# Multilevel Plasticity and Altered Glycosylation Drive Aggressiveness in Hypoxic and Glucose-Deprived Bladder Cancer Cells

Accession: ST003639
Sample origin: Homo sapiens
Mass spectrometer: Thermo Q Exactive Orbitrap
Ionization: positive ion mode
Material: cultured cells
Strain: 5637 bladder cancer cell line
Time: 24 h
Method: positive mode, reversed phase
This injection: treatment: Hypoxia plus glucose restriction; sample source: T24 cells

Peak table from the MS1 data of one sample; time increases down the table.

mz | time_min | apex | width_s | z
192.062 | 5.79 | 8.8e4 | 5 | -
124.076 | 5.79 | 5.8e4 | 14 | -
240.068 | 5.82 | 1.2e5 | 6 | -
139.075 | 5.82 | 8.6e4 | 189 | -
125.982 | 5.82 | 8.0e4 | 156 | -
185.115 | 5.82 | 7.0e4 | 38 | -
298.925 | 5.82 | 6.8e4 | 20 | -
136.084 | 5.82 | 5.7e4 | 14 | -
370.026 | 5.82 | 5.6e4 | 6 | -
265.122 | 5.84 | 2.7e5 | 9 | -
115.964 | 5.84 | 1.9e5 | 24 | -
113.932 | 5.84 | 1.5e5 | 55 | -
280.098 | 5.84 | 1.4e5 | 8 | -
154.984 | 5.84 | 1.4e5 | 15 | -
113.960 | 5.84 | 1.3e5 | 61 | -
110.016 | 5.84 | 8.2e4 | 5 | -
102.031 | 5.84 | 6.4e4 | 5 | -
105.034 | 5.84 | 5.7e4 | 16 | -
166.064 | 5.86 | 7.7e4 | 30 | -
98.487 | 5.86 | 6.4e4 | 15 | -
143.049 | 5.88 | 1.1e5 | 81 | -
74.531 | 5.88 | 7.8e4 | 16 | -
528.499 | 5.90 | 9.2e4 | 21 | -
127.982 | 5.90 | 8.9e4 | 49 | -
308.185 | 5.90 | 8.9e4 | 5 | -
225.109 | 5.90 | 8.0e4 | 28 | -
74.033 | 5.90 | 7.4e4 | 33 | -
102.038 | 5.90 | 5.8e4 | 9 | -
154.123 | 5.90 | 5.2e4 | 13 | -
154.939 | 5.92 | 1.6e5 | 55 | -
173.173 | 5.92 | 8.1e4 | 9 | -
206.118 | 5.92 | 6.7e4 | 13 | -
317.115 | 5.94 | 3.4e5 | 64 | -
135.979 | 5.94 | 2.3e5 | 65 | -
171.006 | 5.94 | 1.8e5 | 285 | -
157.083 | 5.94 | 1.2e5 | 62 | -
164.126 | 5.94 | 8.3e4 | 30 | -
195.020 | 5.94 | 7.0e4 | 10 | -
324.217 | 5.94 | 6.9e4 | 8 | -
134.063 | 5.94 | 6.6e4 | 16 | -
